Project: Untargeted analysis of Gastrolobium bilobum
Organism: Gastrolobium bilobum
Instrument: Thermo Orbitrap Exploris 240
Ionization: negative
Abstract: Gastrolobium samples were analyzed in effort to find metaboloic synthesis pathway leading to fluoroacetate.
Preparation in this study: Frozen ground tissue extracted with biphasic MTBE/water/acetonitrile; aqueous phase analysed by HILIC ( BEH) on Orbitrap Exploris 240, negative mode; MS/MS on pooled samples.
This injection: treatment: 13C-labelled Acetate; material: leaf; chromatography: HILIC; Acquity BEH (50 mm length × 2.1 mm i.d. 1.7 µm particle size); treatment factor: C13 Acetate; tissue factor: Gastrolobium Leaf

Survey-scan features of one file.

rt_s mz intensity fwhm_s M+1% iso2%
76 161.0820 1.4e5 2 - -
76 427.1611 1.3e5 3 - -
76 250.0430 1.1e5 2 - -
76 171.9469 8.6e4 4 - -
76 328.1250 6.7e4 3 - -
76 182.8967 5.8e4 5 - -
76 80.0016 5.4e4 3 - -
76 191.9321 6.9e4 9 - -
76 338.8593 6.6e4 6 - -
76 159.8787 5.8e4 2 - -
76 388.8415 5.6e4 4 - -
76 294.0621 5.3e4 3 - -
76 153.9000 5.6e4 5 - -
77 227.0581 8.0e4 4 - -
77 335.8911 7.8e4 4 - -
77 323.1349 6.8e4 3 - -
77 145.9418 5.9e4 5 - -
77 179.0384 1.9e5 3 - -
77 437.1268 1.8e5 4 22 -
77 170.8708 1.6e5 3 - -
77 188.9331 1.3e5 8 - -
77 172.8679 1.1e5 3 - -
77 187.8888 5.8e4 6 - -
77 162.8934 5.2e4 4 - -
77 428.1645 5.1e4 2 - -
77 359.1115 2.8e5 2 - -
77 386.8412 1.8e5 5 25 -
77 336.0938 1.2e5 1 - -
77 369.1403 5.4e5 3 - -
77 157.8719 1.2e5 8 - -
77 245.1295 6.5e5 2 - -
77 186.0560 5.9e5 2 - -
77 284.0356 3.4e5 2 - -
77 308.1252 6.4e4 2 - -
77 465.1441 9.3e4 3 - -
77 371.0654 6.1e4 2 - -
77 447.1509 2.8e5 2 23 -
77 441.1614 2.4e5 1 21 -
77 345.9868 8.4e4 1 - -
78 410.0518 1.7e5 2 - -
78 361.0582 9.7e4 2 - -
78 291.0358 1.4e5 2 - -
78 233.9360 1.8e5 5 - -
78 386.9898 5.9e4 2 - -
78 308.0624 5.7e4 3 - -
78 269.9111 1.3e5 3 - -
78 427.1815 8.7e4 1 - -
78 178.8152 7.0e4 6 - -
78 216.9441 5.5e5 3 - -
78 350.0730 4.3e5 2 15 19
78 105.0103 2.3e5 1 - -
78 242.8921 1.7e5 3 - -
78 120.0290 1.1e5 1 - -
78 479.1603 6.8e4 1 - -
78 327.0571 5.8e4 1 - -
78 433.2079 1.3e5 1 - -
78 436.0731 1.1e5 2 - -
78 519.1720 1.0e5 4 29 -
78 185.0067 9.0e4 3 - -
78 218.9444 6.3e4 3 - -
78 361.0890 5.8e4 3 - -
79 201.9970 1.5e5 3 - -
79 284.9316 8.6e4 4 - -
79 68.9959 8.5e4 5 - -
79 172.9543 6.8e4 3 - -
79 505.2293 5.7e4 1 - -
79 302.0186 5.3e4 2 - -
79 478.1567 3.0e5 1 - -
79 461.1666 2.3e5 1 27 -
79 257.0280 1.8e5 2 26 -
79 214.9178 1.3e5 3 - -
79 279.8578 1.1e5 2 - -
79 273.0019 7.7e4 2 - -
79 310.9472 6.2e4 2 - -
79 288.9653 2.3e5 2 26 -
79 199.9418 1.1e5 3 - -
79 533.1878 9.4e4 2 - -
79 451.1379 7.1e4 1 - -
79 388.8901 5.6e4 2 - -
79 243.0122 5.4e4 2 - -
79 301.0153 3.6e5 2 - -
79 73.0295 3.1e5 2 - -
79 241.8842 1.4e5 2 - -
79 208.9123 1.3e5 3 - -
79 243.8813 1.1e5 2 - -
79 235.9185 1.0e5 2 - -
79 274.9497 7.0e4 3 - -
79 217.9474 6.1e4 3 - -
79 202.0734 5.4e4 1 - -
79 257.8192 4.3e5 2 - -
79 206.9153 3.8e5 3 - -
79 105.0103 3.4e5 1 - -
79 277.8608 1.3e5 1 - -
79 299.8662 9.7e4 2 - -
79 104.0070 9.3e4 3 - -
79 363.1563 9.1e4 1 - -
79 226.8011 5.6e4 10 - -
79 291.1351 6.5e5 1 17 -
79 186.0560 5.9e5 1 12 -
79 59.0138 3.3e5 3 - -
79 257.9474 2.1e5 3 - -
79 297.8691 1.3e5 2 - -
79 259.8161 1.2e5 2 - -
79 216.9155 1.1e5 3 - -
79 120.0300 1.1e5 2 - -
79 231.0122 1.1e5 2 - -
79 244.8891 1.1e5 3 - -
79 288.9290 6.9e4 2 - -
79 199.8050 5.6e4 2 - -
79 214.9488 5.1e4 2 - -
79 189.0041 5.7e5 2 9 -
79 295.0307 5.6e5 3 10 -
79 297.0464 4.9e5 3 - -
79 255.8222 4.0e5 2 - -
79 161.0092 2.2e5 3 - -
79 263.8894 1.3e5 2 - -
79 283.0308 1.2e5 2 - -
79 192.8997 1.1e5 4 - -
79 246.1328 1.1e5 1 - -
79 434.1096 8.4e4 2 - -
79 142.0664 7.2e4 2 - -
79 195.8110 7.2e4 3 - -
79 227.8686 7.0e4 2 - -
79 227.0537 6.1e4 4 - -
79 228.8765 5.0e4 1 - -
80 362.8747 1.6e5 4 28 -
80 197.8080 1.0e5 2 - -
80 177.0629 7.6e4 2 - -
80 251.9996 5.0e4 2 - -
80 547.2037 1.7e5 1 21 -
80 261.8924 1.6e5 3 - -
80 68.0142 9.4e4 3 - -
80 232.7639 5.2e4 3 - -
80 159.0299 3.1e5 2 - -
80 245.9472 5.2e4 3 - -
80 298.0498 8.1e4 3 - -
80 237.0083 5.0e4 3 - -
80 492.1724 5.5e5 2 25 -
80 465.1538 1.5e5 1 - -
80 297.0370 8.8e4 4 - -
80 224.8035 8.2e4 8 - -
80 176.8174 5.2e4 5 - -
80 427.1610 2.2e5 1 27 -
80 314.1093 1.4e5 2 - -
80 205.9941 1.4e5 3 - -
80 297.1193 9.6e4 2 - -
80 190.8884 7.1e4 6 - -
80 490.1565 6.6e4 1 - -
80 172.8305 5.9e4 3 - -
80 68.9958 5.7e4 1 - -
80 293.0127 2.0e5 3 - -
81 214.9964 2.4e5 3 - -
81 189.0768 2.2e5 2 - -
81 105.0103 2.0e5 3 - -
81 138.8602 9.6e4 5 - -
81 216.9935 8.4e4 3 - -
81 287.0900 5.8e4 1 - -
81 242.0154 5.4e5 4 6 -
81 136.8631 5.0e5 8 - -
81 339.8383 3.2e5 4 - -
81 143.8652 9.9e4 3 - -
81 447.1509 5.8e5 1 20 -
81 191.8551 4.7e5 3 - -
81 224.0048 3.2e5 4 - -
81 437.1222 2.5e5 1 21 29
81 348.8590 9.5e4 3 - -
81 366.8571 8.8e4 4 - -
81 197.8522 6.9e4 2 - -
81 515.1384 6.5e4 1 - -
81 505.1567 5.7e4 1 - -
81 93.0079 4.8e5 10 - -
81 141.8681 1.4e5 3 - -
81 243.8993 5.8e4 2 - -
81 195.8553 5.4e4 2 - -
81 82.9719 5.1e4 4 - -
81 241.8988 2.2e5 3 - -
81 146.9660 1.6e5 2 - -
81 170.8333 1.2e5 3 - -
81 166.8332 1.1e5 2 - -
81 168.8363 7.7e4 2 - -
81 159.8787 6.2e4 3 - -
81 265.8772 5.3e4 2 - -
81 98.9068 5.1e4 4 - -
81 164.8361 6.1e5 3 - -
81 245.9842 1.4e5 3 - -
81 136.9098 9.2e4 1 - -
81 338.8594 8.0e4 2 - -
81 151.0262 7.7e4 2 - -
81 376.8124 6.9e4 2 - -
81 115.0037 5.8e4 10 - -
82 185.8657 2.5e5 3 - -
82 258.9159 1.3e5 2 - -
82 153.9000 7.9e4 2 - -
82 497.1672 6.9e4 2 - -
82 326.8300 6.2e4 2 - -
82 170.8709 3.3e5 2 - -
82 199.8868 1.5e5 2 - -
82 341.8353 1.3e5 4 - -
82 158.8467 1.1e5 3 - -
82 340.8371 1.0e5 3 - -
